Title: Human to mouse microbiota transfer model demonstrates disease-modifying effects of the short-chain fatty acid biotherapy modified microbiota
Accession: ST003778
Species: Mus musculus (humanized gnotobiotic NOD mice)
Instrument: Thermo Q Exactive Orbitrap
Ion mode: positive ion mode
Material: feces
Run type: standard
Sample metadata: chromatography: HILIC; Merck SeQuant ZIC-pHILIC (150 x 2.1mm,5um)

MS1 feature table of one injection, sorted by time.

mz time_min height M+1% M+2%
352.9515 14.32 2.7e5 - -
248.0211 14.32 1.5e5 - -
172.1701 14.32 9.6e4 - -
249.1578 14.32 8.9e4 - -
177.0916 14.32 8.8e4 - -
191.0296 14.34 3.5e5 - -
101.0599 14.34 3.2e5 - -
418.9231 14.34 2.2e5 - -
524.8881 14.34 1.4e5 - -
357.2835 14.34 1.0e5 - -
253.0040 14.35 4.0e5 - -
226.0391 14.35 1.5e5 - -
170.0817 14.35 9.9e4 - -
170.0509 14.35 9.0e4 - -
212.0576 14.37 2.8e5 - -
246.9871 14.37 1.5e5 - -
317.1729 14.37 1.1e5 - -
424.9400 14.37 1.1e5 - -
89.0711 14.38 4.4e5 - -
212.1293 14.38 3.5e5 - -
212.0681 14.38 1.9e5 - -
458.9155 14.38 1.1e5 - -
679.5726 14.41 9.5e4 - -
127.0868 14.41 9.0e4 - -
262.1441 14.43 9.2e4 - -
196.0819 14.45 1.1e5 - -
166.1012 14.45 9.7e4 - -
464.8420 14.45 8.9e4 - -
227.1994 14.46 1.2e5 - -
257.0699 14.46 1.1e5 - -
168.0692 14.46 1.0e5 - -
140.0709 14.46 8.9e4 - -
256.1656 14.48 9.3e4 - -
226.9370 14.49 2.7e5 - -
166.1071 14.49 1.1e5 - -
240.1324 14.49 8.8e4 - -
244.2022 14.51 3.1e5 - -
379.2380 14.51 1.0e5 - -
340.3156 14.54 1.3e5 - -
217.1299 14.56 2.3e5 - -
453.4101 14.57 1.3e5 - -
374.8824 14.57 9.9e4 - -
286.8604 14.57 9.6e4 - -
580.7681 14.59 1.0e5 - -
246.1339 14.59 9.1e4 - -
153.0424 14.60 1.2e5 - -
326.8531 14.60 1.0e5 - -
132.0771 14.62 5.1e5 - -
224.1861 14.62 9.4e4 - -
113.0711 14.62 9.2e4 - -
246.9117 14.64 8.8e4 - -
564.8331 14.65 1.2e5 - -
646.7418 14.65 9.3e4 - -
540.7794 14.67 1.3e5 - -
360.1816 14.67 1.2e5 - -
227.1994 14.67 1.2e5 - -
302.8998 14.67 1.2e5 - -
212.1796 14.67 1.0e5 - -
608.7947 14.67 9.5e4 - -
332.2583 14.68 1.0e5 - -
454.8478 14.68 9.8e4 - -
340.3387 14.70 1.6e5 - -
679.4518 14.70 9.5e4 - -
171.9598 14.70 9.1e4 - -
542.8524 14.72 1.2e5 - -
171.1208 14.72 8.8e4 - -
129.0662 14.73 4.0e5 - -
474.8058 14.73 1.5e5 - -
648.8168 14.73 1.1e5 - -
348.2577 14.73 9.6e4 - -
131.1627 14.75 2.3e5 - -
482.8183 14.75 9.6e4 - -
524.8114 14.75 9.6e4 - -
158.1654 14.76 1.0e5 - -
355.0749 14.78 4.0e5 - -
285.7431 14.78 1.1e5 - -
212.1231 14.80 1.9e5 - -
203.1073 14.80 1.4e5 - -
120.0400 14.80 1.2e5 - -
452.3574 14.80 1.1e5 - -
184.1452 14.80 9.1e4 - -
90.0551 14.81 3.5e5 - -
377.0566 14.81 1.0e5 - -
333.0438 14.81 1.0e5 - -
340.2043 14.83 1.5e5 - -
365.1753 14.83 9.1e4 - -
212.1122 14.84 3.0e5 - -
138.0553 14.84 2.8e5 - -
311.0620 14.84 2.0e5 - -
148.0609 14.84 1.7e5 - -
173.0811 14.84 1.1e5 - -
171.1208 14.84 8.7e4 - -
240.1430 14.84 8.7e4 - -
130.0502 14.86 5.4e5 - -
277.7314 14.86 1.3e5 - -
145.0975 14.86 1.2e5 - -
682.5200 14.86 9.9e4 - -
228.1234 14.86 9.5e4 - -
88.0758 14.88 2.1e5 - -
212.1345 14.88 1.9e5 - -
98.9948 14.88 1.3e5 - -
273.9980 14.88 1.1e5 - -
307.2134 14.88 1.1e5 - -
282.9779 14.88 9.8e4 - -
156.0772 14.89 5.0e5 - -
251.0547 14.89 1.8e5 - -
261.1216 14.89 9.5e4 - -
454.3814 14.89 8.7e4 - -
305.0537 14.91 2.7e5 - -
432.1783 14.91 1.2e5 - -
510.8734 14.91 1.1e5 - -
177.0139 14.92 3.6e5 - -
238.9883 14.92 3.4e5 - -
304.9602 14.92 3.1e5 - -
404.9074 14.92 1.8e5 - -
97.9948 14.92 9.0e4 - -
236.0732 14.94 2.7e5 - -
340.1926 14.94 2.3e5 - -
166.0646 14.94 1.4e5 - -
344.9530 14.94 1.2e5 - -
357.2833 14.94 1.1e5 - -
234.0055 14.94 1.1e5 - -
132.1022 14.94 1.0e5 - -
252.0485 14.95 2.2e5 - -
416.1685 14.95 2.1e5 - -
150.0489 14.95 9.2e4 - -
212.1298 14.97 3.7e5 - -
340.3289 14.97 2.4e5 - -
338.9355 14.97 2.0e5 - -
212.0238 14.97 1.6e5 - -
298.9431 14.97 1.6e5 - -
146.0604 14.97 1.1e5 - -
115.0392 14.98 2.5e5 - -
133.0498 14.98 1.1e5 - -
212.0134 14.98 1.0e5 - -
287.0383 14.98 9.9e4 - -
353.0198 14.98 8.7e4 - -
265.0564 15.00 2.0e5 - -
232.9713 15.00 1.2e5 - -
134.0603 15.00 1.1e5 - -
173.1289 15.00 9.5e4 - -
340.7189 15.02 1.3e5 - -
388.9433 15.02 8.7e4 - -
243.0746 15.03 4.2e5 - -
146.0928 15.03 2.4e5 - -
212.1759 15.03 1.1e5 - -
147.0767 15.05 1.4e5 - -
227.1526 15.05 1.0e5 - -
114.0552 15.05 9.6e4 - -
259.0485 15.06 4.0e5 - -
155.0319 15.06 1.8e5 - -
444.8996 15.06 1.3e5 - -
326.0498 15.08 1.0e5 - -
340.3154 15.10 1.4e5 - -
212.1233 15.10 1.1e5 - -
362.2418 15.10 9.9e4 - -
172.1701 15.10 9.8e4 - -
284.2223 15.10 9.3e4 - -
149.0600 15.10 9.3e4 - -
89.0711 15.11 4.7e5 - -
212.0789 15.11 2.5e5 - -
212.0566 15.11 2.3e5 - -
203.0533 15.11 1.9e5 - -
249.1580 15.11 8.9e4 - -
166.1090 15.13 1.1e5 - -
472.3780 15.14 1.2e5 - -
193.0957 15.14 1.1e5 - -
132.9650 15.14 8.8e4 - -
453.2783 15.16 1.7e5 - -
199.1698 15.16 1.1e5 - -
130.1342 15.16 1.1e5 - -
162.0553 15.16 9.5e4 - -
646.7426 15.16 9.0e4 - -
96.9575 15.17 5.8e5 - -
258.0550 15.17 1.1e5 - -
335.0646 15.19 1.4e5 - -
157.0976 15.21 9.0e4 - -
184.0836 15.22 1.7e5 - -
252.1589 15.24 8.7e4 - -
546.7951 15.25 1.5e5 - -
265.8864 15.25 1.2e5 - -
348.2575 15.25 9.1e4 - -
164.0665 15.27 1.9e5 - -
453.4100 15.27 1.3e5 - -
340.8312 15.30 1.0e5 - -
392.8269 15.30 8.8e4 - -
290.8850 15.32 1.3e5 - -
184.0742 15.32 1.2e5 - -
648.8159 15.33 1.2e5 - -
454.8471 15.33 1.0e5 - -
524.8088 15.33 1.0e5 - -
342.8601 15.33 9.0e4 - -
299.7133 15.35 9.2e4 - -
144.0637 15.37 1.5e5 - -
472.3783 15.37 1.1e5 - -
111.0555 15.37 9.1e4 - -
480.8523 15.38 9.8e4 - -
518.7907 15.40 9.3e4 - -
161.1076 15.41 9.0e4 - -
252.9170 15.41 8.8e4 - -
